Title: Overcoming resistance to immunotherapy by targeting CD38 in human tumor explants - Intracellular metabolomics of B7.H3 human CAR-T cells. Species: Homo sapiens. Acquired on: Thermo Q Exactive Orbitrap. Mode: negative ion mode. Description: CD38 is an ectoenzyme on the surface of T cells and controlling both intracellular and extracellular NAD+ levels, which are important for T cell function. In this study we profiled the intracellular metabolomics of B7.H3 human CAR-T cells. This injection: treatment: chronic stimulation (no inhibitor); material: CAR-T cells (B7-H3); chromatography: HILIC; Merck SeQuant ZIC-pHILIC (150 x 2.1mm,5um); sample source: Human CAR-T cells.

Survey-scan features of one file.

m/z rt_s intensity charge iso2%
203.056 443 3.9e5 - -
119.066 444 1.9e5 - -
298.913 444 1.9e5 - -
361.077 445 3.9e5 1 -
303.035 446 1.0e6 1 -
228.051 446 6.3e5 - -
201.004 446 4.7e5 - -
447.089 446 3.4e5 1 -
157.014 446 2.5e5 - -
183.077 448 1.4e6 1 -
153.067 450 1.8e6 1 -
525.116 450 3.2e5 1 -
123.902 451 5.3e5 - -
197.009 451 2.3e5 - -
182.046 451 2.3e5 - -
373.078 452 2.4e5 - -
134.072 452 2.0e5 - -
461.074 453 8.4e5 1 -
152.083 453 5.9e5 - -
575.106 453 4.2e5 1 -
185.056 453 4.1e5 - -
265.056 453 3.7e5 - -
254.078 453 3.2e5 - -
349.077 453 2.7e5 - -
460.077 453 2.4e5 - -
151.061 453 2.3e5 - -
261.046 453 2.1e5 - -
443.012 454 1.5e6 1 7
150.067 454 9.8e5 1 -
287.057 454 7.6e5 1 -
185.009 454 3.7e5 - -
125.900 454 1.8e5 - -
182.093 455 1.2e6 1 -
169.014 455 6.7e5 - -
453.088 455 6.0e5 1 -
364.039 455 5.8e5 - -
113.024 455 5.3e5 - -
469.083 455 3.5e5 1 -
442.016 455 3.4e5 - -
573.115 455 3.2e5 1 -
202.048 455 3.1e5 - -
159.030 455 2.5e5 - -
286.062 455 1.8e5 - -
259.045 457 1.7e6 - -
531.115 457 1.3e6 1 6
189.090 457 8.9e5 - -
243.050 457 7.6e5 1 -
141.019 457 7.1e5 - -
212.075 457 6.8e5 - -
260.054 457 5.1e5 - -
530.119 457 3.2e5 - -
487.093 457 2.6e5 - -
291.072 457 2.3e5 - -
258.061 457 2.1e5 - -
216.023 457 2.0e5 - -
252.068 457 1.9e5 - -
95.980 458 1.0e6 - -
374.077 458 7.4e5 - -
153.019 458 5.6e5 - -
419.063 458 2.4e5 - -
122.967 458 2.2e5 - -
369.074 458 2.0e5 - -
208.993 459 8.1e5 - -
154.947 459 7.1e5 - -
170.046 459 5.5e5 - -
304.980 459 4.4e5 - -
233.047 459 4.2e5 - -
103.999 459 4.2e5 - -
305.032 459 3.8e5 - -
163.113 459 3.5e5 - -
476.104 459 3.1e5 - -
218.035 459 2.8e5 - -
173.957 459 2.7e5 - -
286.970 460 6.6e5 - -
285.974 460 2.1e5 - -
207.996 460 2.0e5 - -
143.072 461 3.6e5 - -
429.078 462 2.6e5 - -
181.014 462 2.5e5 - -
345.082 464 2.0e5 - -
406.062 465 8.4e5 - -
388.001 466 2.3e5 - -
142.014 467 1.0e6 - -
390.981 467 3.4e5 - -
286.056 467 3.3e5 - -
379.122 467 2.6e5 - -
313.004 467 2.0e5 - -
135.045 467 1.9e5 - -
91.022 468 3.9e5 - -
387.057 468 3.3e5 - -
364.052 468 3.1e5 - -
170.997 469 1.0e6 - -
425.057 469 2.5e5 - -
231.062 471 3.0e5 - -
187.024 472 1.5e6 1 -
330.046 472 6.5e5 - -
571.075 474 3.9e5 - -
317.051 475 6.8e5 1 -
257.030 475 5.7e5 - -
87.020 478 2.3e5 - -
572.078 478 2.2e5 - -
126.998 478 2.0e5 - -
439.089 479 4.4e5 1 -
377.072 479 3.5e5 - -
573.074 481 3.7e5 1 -
282.033 481 2.6e5 - -
283.029 482 9.6e5 - -
468.104 482 6.8e5 - -
379.069 482 5.3e5 - -
367.105 482 5.2e5 1 -
370.099 482 3.1e5 - -
131.018 482 2.9e5 - -
405.031 482 2.4e5 - -
96.985 482 2.0e5 - -
161.045 482 2.0e5 - -
205.052 482 1.9e5 - -
363.020 483 9.1e5 - -
361.006 483 8.6e5 - -
411.068 483 3.4e5 1 -
179.056 483 2.6e5 - -
80.965 483 2.2e5 - -
378.085 483 2.2e5 - -
127.000 485 3.1e5 - -
126.999 485 3.0e5 - -
170.986 485 2.6e5 - -
293.068 486 2.0e6 - -
164.056 486 5.1e5 - -
292.072 486 4.6e5 - -
171.041 486 4.0e5 - -
165.019 486 3.7e5 - -
361.058 487 1.9e5 - -
116.959 487 1.8e5 - -
215.067 488 6.0e5 - -
278.068 489 4.9e5 - -
233.047 489 4.3e5 - -
305.032 489 3.6e5 - -
294.071 489 2.9e5 - -
273.025 489 2.1e5 - -
219.031 490 2.0e6 1 -
218.030 490 1.3e6 - -
127.999 490 7.9e5 - -
286.970 490 7.1e5 - -
123.056 490 7.0e5 - -
208.993 490 6.7e5 - -
218.035 490 4.5e5 - -
304.048 490 4.5e5 - -
351.074 490 3.9e5 - -
153.067 491 1.0e6 1 -
304.980 491 3.7e5 - -
313.020 493 6.1e5 - -
322.078 493 5.4e5 1 -
200.104 493 4.7e5 - -
277.037 494 7.4e5 1 -
363.037 497 2.7e5 - -
375.056 497 2.4e5 - -
355.051 497 2.2e5 - -
349.058 497 2.0e5 - -
151.996 498 9.4e5 - -
382.062 498 6.4e5 1 -
381.078 498 4.7e5 - -
364.001 498 4.7e5 - -
487.002 498 4.6e5 - -
344.975 498 4.2e5 - -
408.028 498 3.9e5 - -
309.022 498 2.0e5 - -
403.060 500 1.2e6 1 -
371.987 500 4.8e5 - -
319.067 500 3.6e5 - -
262.056 500 2.6e5 - -
305.000 500 2.2e5 - -
616.086 501 2.7e5 - -
222.764 501 1.9e5 - -
76.970 502 1.3e6 - -
194.905 502 4.9e5 - -
409.025 503 1.5e6 - -
178.815 503 5.4e5 - -
431.046 503 3.8e5 - -
180.813 503 3.1e5 - -
254.933 503 2.3e5 - -
226.938 503 2.1e5 - -
140.919 503 2.1e5 - -
142.917 503 1.9e5 - -
176.817 504 4.0e5 - -
461.019 504 2.2e5 - -
224.940 504 2.0e5 - -
324.975 505 2.5e5 - -
427.035 505 2.5e5 - -
93.034 505 2.4e5 - -
322.977 505 2.4e5 - -
252.935 505 2.2e5 - -
260.943 505 2.2e5 - -
216.780 505 2.1e5 - -
134.894 507 1.6e6 - -
195.810 507 1.6e6 - -
247.994 507 1.5e6 - -
134.865 507 1.1e6 - -
189.004 507 8.8e5 - -
389.073 507 4.9e5 - -
249.991 507 4.8e5 - -
136.891 507 4.7e5 - -
